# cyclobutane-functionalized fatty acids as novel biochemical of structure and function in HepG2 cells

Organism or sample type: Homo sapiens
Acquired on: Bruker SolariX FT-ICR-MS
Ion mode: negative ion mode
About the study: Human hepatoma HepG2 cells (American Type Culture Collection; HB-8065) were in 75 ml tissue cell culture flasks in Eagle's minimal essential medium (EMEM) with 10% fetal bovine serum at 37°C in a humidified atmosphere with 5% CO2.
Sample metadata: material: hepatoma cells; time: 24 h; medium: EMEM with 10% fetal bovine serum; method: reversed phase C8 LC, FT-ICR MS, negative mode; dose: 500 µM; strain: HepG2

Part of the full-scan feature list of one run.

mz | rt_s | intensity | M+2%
648.999 | 18 | 7.1e4 | -
648.528 | 22 | 7.2e4 | -
671.069 | 45 | 1.0e5 | -
827.084 | 52 | 1.0e5 | -
671.067 | 108 | 1.0e5 | -
649.344 | 128 | 6.7e4 | -
827.083 | 139 | 9.9e4 | -
649.114 | 160 | 6.2e4 | -
649.665 | 185 | 7.2e4 | -
827.084 | 204 | 7.4e4 | -
489.296 | 208 | 1.0e5 | -
514.316 | 209 | 1.4e5 | -
649.327 | 239 | 6.8e4 | -
671.068 | 243 | 8.9e4 | -
671.067 | 256 | 8.4e4 | -
827.084 | 280 | 8.6e4 | -
827.083 | 306 | 8.8e4 | -
671.067 | 335 | 9.6e4 | -
827.081 | 356 | 8.4e4 | -
671.068 | 362 | 1.1e5 | -
827.083 | 377 | 1.2e5 | -
671.068 | 397 | 8.6e4 | -
827.084 | 419 | 1.0e5 | -
671.068 | 423 | 8.3e4 | -
981.099 | 488 | 8.2e4 | -
827.083 | 489 | 8.1e4 | -
649.796 | 494 | 8.2e4 | -
671.068 | 512 | 1.4e5 | -
671.068 | 535 | 8.2e4 | -
827.082 | 540 | 1.0e5 | -
671.067 | 563 | 9.4e4 | -
827.082 | 578 | 9.4e4 | -
981.099 | 578 | 8.3e4 | -
827.087 | 586 | 9.0e4 | -
671.067 | 587 | 1.3e5 | -
827.081 | 597 | 7.7e4 | -
671.068 | 605 | 8.9e4 | -
671.069 | 619 | 9.0e4 | -
827.084 | 632 | 1.1e5 | -
671.068 | 643 | 1.3e5 | -
671.068 | 667 | 1.1e5 | -
827.082 | 682 | 9.6e4 | -
671.067 | 683 | 1.0e5 | -
827.083 | 713 | 7.9e4 | -
671.068 | 721 | 9.4e4 | -
827.082 | 721 | 8.6e4 | -
671.068 | 748 | 9.5e4 | -
645.354 | 757 | 8.8e4 | -
636.348 | 760 | 1.1e5 | -
448.169 | 760 | 8.7e4 | -
421.150 | 763 | 9.5e4 | -
827.081 | 774 | 9.3e4 | -
671.068 | 781 | 1.3e5 | -
828.556 | 802 | 7.1e4 | -
749.563 | 828 | 9.9e4 | -
802.540 | 831 | 8.5e4 | -
388.151 | 833 | 1.0e5 | -
827.082 | 839 | 1.0e5 | -
265.146 | 843 | 1.3e5 | -
830.571 | 847 | 8.6e4 | -
671.067 | 857 | 9.8e4 | -
749.564 | 860 | 1.2e5 | -
828.554 | 860 | 1.0e5 | -
671.068 | 875 | 8.7e4 | -
830.569 | 878 | 9.4e4 | -
807.574 | 879 | 1.2e5 | -
776.524 | 880 | 7.9e4 | -
830.570 | 888 | 1.2e5 | -
671.068 | 892 | 8.9e4 | -
776.526 | 905 | 9.3e4 | -
827.082 | 916 | 1.2e5 | -
671.067 | 919 | 9.5e4 | -
311.166 | 921 | 1.1e5 | -
829.557 | 932 | 1.2e5 | -
831.573 | 948 | 1.1e5 | -
826.538 | 953 | 1.0e5 | -
827.085 | 954 | 8.5e4 | -
671.067 | 960 | 1.3e5 | -
297.241 | 960 | 6.7e4 | -
832.587 | 961 | 8.5e4 | -
387.229 | 966 | 7.8e4 | -
450.257 | 970 | 1.1e5 | -
325.181 | 974 | 1.2e5 | -
750.512 | 974 | 1.0e5 | -
808.578 | 977 | 1.1e5 | -
220.178 | 980 | 1.1e5 | -
854.568 | 982 | 1.3e5 | -
1003.753 | 983 | 1.3e5 | -
1056.728 | 983 | 1.1e5 | -
832.586 | 983 | 1.3e5 | -
299.204 | 987 | 1.1e5 | -
808.578 | 987 | 6.4e4 | -
713.390 | 988 | 9.2e4 | -
744.937 | 989 | 1.3e5 | -
199.810 | 989 | 1.0e5 | -
384.175 | 990 | 9.6e4 | -
597.442 | 991 | 1.0e5 | -
213.154 | 992 | 9.7e4 | -
419.254 | 995 | 1.2e5 | -
790.542 | 997 | 1.1e5 | -
855.570 | 998 | 1.1e5 | -
836.499 | 1000 | 8.4e4 | -
854.568 | 1001 | 1.3e5 | -
671.068 | 1003 | 1.2e5 | -
808.578 | 1004 | 9.0e4 | -
750.511 | 1005 | 9.7e4 | -
833.588 | 1018 | 1.1e5 | -
299.199 | 1018 | 5.8e4 | -
832.587 | 1020 | 1.0e5 | -
790.541 | 1027 | 1.3e5 | -
808.577 | 1027 | 8.6e4 | -
826.539 | 1029 | 1.4e5 | -
777.529 | 1039 | 1.1e5 | -
827.541 | 1042 | 9.2e4 | -
854.568 | 1046 | 1.5e5 | -
827.083 | 1051 | 1.3e5 | -
827.543 | 1053 | 7.5e4 | -
750.568 | 1057 | 1.4e5 | -
831.574 | 1059 | 1.5e5 | -
808.577 | 1059 | 1.1e5 | -
855.571 | 1060 | 1.0e5 | -
750.511 | 1061 | 1.1e5 | -
833.589 | 1063 | 7.7e4 | -
790.541 | 1064 | 1.2e5 | -
836.500 | 1064 | 1.1e5 | -
650.106 | 1069 | 7.7e4 | -
832.588 | 1072 | 8.4e4 | -
671.068 | 1073 | 1.2e5 | -
492.292 | 1074 | 1.1e5 | -
340.233 | 1077 | 1.1e5 | -
750.567 | 1080 | 1.2e5 | -
776.526 | 1081 | 1.0e5 | -
827.083 | 1081 | 9.3e4 | -
671.068 | 1090 | 1.2e5 | -
599.310 | 1091 | 1.2e5 | -
650.127 | 1098 | 6.9e4 | -
253.216 | 1107 | 1.1e5 | -
671.067 | 1110 | 9.3e4 | -
764.526 | 1112 | 9.5e4 | -
856.586 | 1112 | 8.3e4 | -
750.568 | 1113 | 1.1e5 | -
395.291 | 1123 | 1.4e5 | -
827.082 | 1129 | 1.4e5 | -
633.498 | 1131 | 1.2e5 | -
791.543 | 1131 | 1.2e5 | -
379.260 | 1131 | 9.8e4 | -
750.568 | 1132 | 9.9e4 | -
411.286 | 1138 | 1.3e5 | -
764.526 | 1139 | 1.2e5 | -
804.543 | 1139 | 9.5e4 | -
564.321 | 1139 | 9.3e4 | -
802.520 | 1139 | 7.8e4 | -
827.542 | 1142 | 8.5e4 | -
805.560 | 1143 | 1.2e5 | -
367.260 | 1143 | 1.1e5 | -
816.555 | 1147 | 8.9e4 | -
279.231 | 1148 | 8.4e4 | -
827.083 | 1152 | 7.8e4 | -
671.067 | 1153 | 1.1e5 | -
650.124 | 1156 | 7.9e4 | -
268.874 | 1160 | 6.6e4 | -
791.544 | 1164 | 1.0e5 | -
836.499 | 1165 | 1.0e5 | -
805.560 | 1166 | 1.4e5 | -
806.552 | 1169 | 8.4e4 | -
828.534 | 1171 | 8.2e4 | -
301.251 | 1174 | 6.0e4 | -
827.542 | 1179 | 7.2e4 | -
778.542 | 1182 | 7.9e4 | -
833.588 | 1186 | 9.6e4 | -
1012.763 | 1189 | 1.3e5 | -
806.552 | 1189 | 1.0e5 | -
268.874 | 1191 | 6.9e4 | -
776.526 | 1194 | 1.3e5 | -
802.560 | 1194 | 1.3e5 | -
803.608 | 1196 | 9.3e4 | -
826.539 | 1204 | 1.0e5 | -
427.301 | 1207 | 1.1e5 | -
465.298 | 1208 | 1.1e5 | -
764.525 | 1210 | 7.9e4 | -
267.865 | 1216 | 6.1e4 | -
827.083 | 1217 | 1.1e5 | -
282.250 | 1217 | 7.8e4 | -
403.302 | 1222 | 1.4e5 | -
776.526 | 1222 | 1.3e5 | -
267.531 | 1222 | 1.0e5 | -
883.601 | 1223 | 1.1e5 | -
806.552 | 1226 | 1.4e5 | -
833.588 | 1227 | 1.1e5 | -
882.598 | 1227 | 9.4e4 | -
649.878 | 1230 | 8.8e4 | -
826.539 | 1233 | 9.8e4 | -
802.560 | 1235 | 1.3e5 | -
833.590 | 1241 | 1.1e5 | -
806.591 | 1243 | 9.5e4 | -
803.610 | 1244 | 7.3e4 | -
856.587 | 1245 | 9.3e4 | -
816.555 | 1247 | 7.7e4 | -
776.582 | 1252 | 1.0e5 | -
268.875 | 1254 | 7.4e4 | -
802.560 | 1256 | 1.1e5 | -
501.307 | 1256 | 9.2e4 | -
827.082 | 1262 | 8.4e4 | -
308.265 | 1266 | 9.8e4 | -
776.582 | 1269 | 1.2e5 | -
883.601 | 1273 | 7.4e4 | -
1040.791 | 1276 | 1.0e5 | -
805.540 | 1279 | 7.5e4 | -
592.351 | 1286 | 1.4e5 | -
830.550 | 1286 | 9.9e4 | -
798.509 | 1290 | 7.1e4 | -
267.531 | 1290 | 6.5e4 | -
833.590 | 1291 | 1.2e5 | -
832.573 | 1293 | 1.3e5 | -
805.540 | 1293 | 1.0e5 | -
268.875 | 1296 | 6.5e4 | -
827.083 | 1299 | 1.1e5 | -
880.583 | 1300 | 1.2e5 | -
268.537 | 1300 | 8.2e4 | -
720.521 | 1305 | 8.5e4 | -
883.602 | 1306 | 1.2e5 | -
649.377 | 1307 | 7.3e4 | -
568.353 | 1310 | 5.9e4 | -
883.602 | 1314 | 1.0e5 | -
1134.863 | 1315 | 1.1e5 | -
148.641 | 1316 | 1.3e5 | -
298.291 | 1317 | 6.9e4 | -
671.067 | 1319 | 1.2e5 | -
297.789 | 1319 | 1.1e5 | -
617.537 | 1319 | 9.8e4 | -
649.466 | 1323 | 7.6e4 | -
824.524 | 1327 | 1.2e5 | -
776.526 | 1327 | 8.2e4 | -
568.351 | 1328 | 7.8e4 | -
855.572 | 1329 | 1.2e5 | -
268.537 | 1330 | 8.0e4 | -
830.549 | 1335 | 9.7e4 | -
827.083 | 1335 | 9.4e4 | -
776.582 | 1339 | 1.0e5 | -
824.523 | 1340 | 1.2e5 | -
856.585 | 1341 | 1.3e5 | -
808.578 | 1343 | 1.4e5 | -
805.579 | 1343 | 9.0e4 | -
746.535 | 1344 | 1.0e5 | -
832.591 | 1346 | 8.3e4 | -
746.480 | 1348 | 1.4e5 | -
881.587 | 1348 | 1.1e5 | -
780.547 | 1349 | 1.3e5 | -
856.585 | 1352 | 1.2e5 | -
748.496 | 1354 | 1.3e5 | -
776.581 | 1354 | 1.3e5 | -
824.523 | 1354 | 1.1e5 | -
805.539 | 1355 | 1.2e5 | -
276.875 | 1360 | 5.5e4 | -
857.588 | 1363 | 7.3e4 | -
583.406 | 1367 | 1.2e5 | -
827.082 | 1374 | 9.6e4 | -
671.068 | 1379 | 1.1e5 | -
981.100 | 1387 | 1.2e5 | -
745.532 | 1394 | 8.9e4 | -
856.583 | 1395 | 1.1e5 | -
268.537 | 1397 | 6.7e4 | -
722.481 | 1398 | 1.2e5 | -
828.554 | 1399 | 1.1e5 | -
671.068 | 1403 | 1.1e5 | -
743.470 | 1403 | 9.7e4 | -
268.537 | 1404 | 6.6e4 | -
880.582 | 1405 | 1.4e5 | -
832.575 | 1405 | 1.3e5 | -
297.278 | 1406 | 6.9e4 | -
746.480 | 1407 | 1.3e5 | -
805.540 | 1409 | 1.0e5 | -
795.497 | 1410 | 1.3e5 | -
908.513 | 1411 | 7.2e4 | -
268.203 | 1412 | 1.3e5 | -
827.083 | 1412 | 1.3e5 | -
940.540 | 1413 | 1.0e5 | -
831.481 | 1415 | 1.4e5 | -
776.528 | 1417 | 6.9e4 | -
775.578 | 1420 | 1.3e5 | -
876.552 | 1422 | 9.7e4 | -
671.067 | 1422 | 9.4e4 | -
845.512 | 1424 | 9.0e4 | -
805.539 | 1426 | 9.5e4 | -
294.524 | 1427 | 1.4e5 | -
886.518 | 1429 | 9.2e4 | -
734.536 | 1430 | 1.0e5 | -
933.523 | 1443 | 1.4e5 | -
828.556 | 1444 | 1.1e5 | -
876.552 | 1445 | 1.2e5 | -
827.082 | 1447 | 1.1e5 | -
780.548 | 1448 | 1.2e5 | -
734.537 | 1449 | 1.4e5 | -
730.450 | 1449 | 1.2e5 | -
268.537 | 1451 | 5.9e4 | -
944.488 | 1452 | 1.2e5 | -
775.578 | 1452 | 8.8e4 | -
852.549 | 1453 | 1.0e5 | -
1084.626 | 1454 | 1.1e5 | -
867.455 | 1455 | 1.3e5 | -
711.464 | 1456 | 9.6e4 | -
777.594 | 1457 | 1.0e5 | -
286.523 | 1460 | 1.4e5 | -
581.488 | 1460 | 7.2e4 | -
245.506 | 1461 | 7.3e4 | -
442.768 | 1469 | 1.0e5 | -
177.120 | 1469 | 7.4e4 | -
837.519 | 1470 | 1.2e5 | -
827.083 | 1471 | 1.4e5 | -
831.474 | 1473 | 1.0e5 | -
776.527 | 1474 | 8.9e4 | -
924.598 | 1476 | 1.5e5 | -
935.537 | 1476 | 1.3e5 | -
809.472 | 1477 | 7.9e4 | -
777.593 | 1478 | 1.2e5 | -
981.099 | 1481 | 1.0e5 | -
696.284 | 1482 | 9.5e4 | -
899.540 | 1484 | 1.2e5 | -
945.499 | 1484 | 8.3e4 | -
864.533 | 1486 | 1.1e5 | -
249.182 | 1487 | 9.7e4 | -
777.593 | 1487 | 1.4e5 | -
736.475 | 1487 | 1.1e5 | -
861.504 | 1490 | 1.4e5 | -
937.553 | 1491 | 9.7e4 | -
1677.002 | 1493 | 1.1e5 | -
303.869 | 1496 | 1.1e5 | -
952.204 | 1497 | 1.1e5 | -
295.196 | 1500 | 1.4e5 | -
777.530 | 1501 | 7.1e4 | -
996.597 | 1502 | 1.4e5 | -
891.552 | 1503 | 1.3e5 | -
925.554 | 1503 | 1.3e5 | -
582.486 | 1503 | 1.1e5 | -
809.471 | 1503 | 9.3e4 | -
915.561 | 1504 | 9.3e4 | -
443.776 | 1505 | 1.3e5 | -
296.537 | 1505 | 1.2e5 | -
177.523 | 1505 | 9.9e4 | -
194.176 | 1506 | 1.3e5 | -
287.195 | 1507 | 1.1e5 | -
803.545 | 1507 | 8.6e4 | -
827.083 | 1508 | 1.3e5 | -
1654.024 | 1508 | 1.2e5 | -
1575.981 | 1513 | 1.2e5 | -
850.538 | 1513 | 1.2e5 | -
147.709 | 1514 | 7.8e4 | -
1500.957 | 1515 | 1.3e5 | -
1576.976 | 1516 | 1.4e5 | -
760.468 | 1516 | 7.9e4 | -
369.249 | 1517 | 9.3e4 | -
687.465 | 1517 | 8.0e4 | -
671.068 | 1518 | 1.4e5 | -
806.475 | 1518 | 1.2e5 | -
249.198 | 1518 | 1.1e5 | -
1499.953 | 1518 | 1.1e5 | -
1525.034 | 1518 | 1.1e5 | -
275.531 | 1518 | 6.4e4 | -
152.912 | 1519 | 7.4e4 | -
382.257 | 1520 | 9.9e4 | -
777.530 | 1521 | 1.1e5 | -
760.513 | 1522 | 1.3e5 | -
585.519 | 1522 | 1.2e5 | -
747.522 | 1522 | 8.8e4 | -
253.514 | 1522 | 1.1e5 | -
848.478 | 1523 | 1.3e5 | -
772.510 | 1524 | 1.2e5 | -
737.520 | 1524 | 9.8e4 | -
638.496 | 1526 | 1.1e5 | -
611.478 | 1527 | 1.1e5 | -
836.502 | 1528 | 1.1e5 | -
688.460 | 1528 | 1.0e5 | -
355.576 | 1528 | 6.2e4 | -
229.505 | 1530 | 1.4e5 | -
278.860 | 1530 | 7.9e4 | -
798.509 | 1531 | 1.4e5 | -
1403.944 | 1531 | 1.4e5 | -
927.569 | 1531 | 1.3e5 | -
866.525 | 1531 | 1.0e5 | -
1417.011 | 1532 | 9.5e4 | -
916.574 | 1533 | 1.4e5 | -
357.261 | 1533 | 1.2e5 | -
262.187 | 1533 | 9.0e4 | -
357.250 | 1533 | 7.9e4 | -
1552.987 | 1534 | 1.4e5 | -
817.527 | 1536 | 1.3e5 | -
884.605 | 1536 | 1.2e5 | -
1050.640 | 1536 | 1.1e5 | -
1418.010 | 1536 | 1.1e5 | -
1502.974 | 1536 | 9.5e4 | -
687.483 | 1537 | 1.4e5 | -
714.525 | 1537 | 1.2e5 | -
1404.946 | 1537 | 9.8e4 | -
777.594 | 1539 | 1.2e5 | -
456.802 | 1539 | 8.5e4 | -
1025.219 | 1539 | 1.3e5 | -
782.476 | 1539 | 1.2e5 | -
1552.047 | 1539 | 1.1e5 | -
1443.024 | 1540 | 1.2e5 | -
715.520 | 1540 | 1.1e5 | -
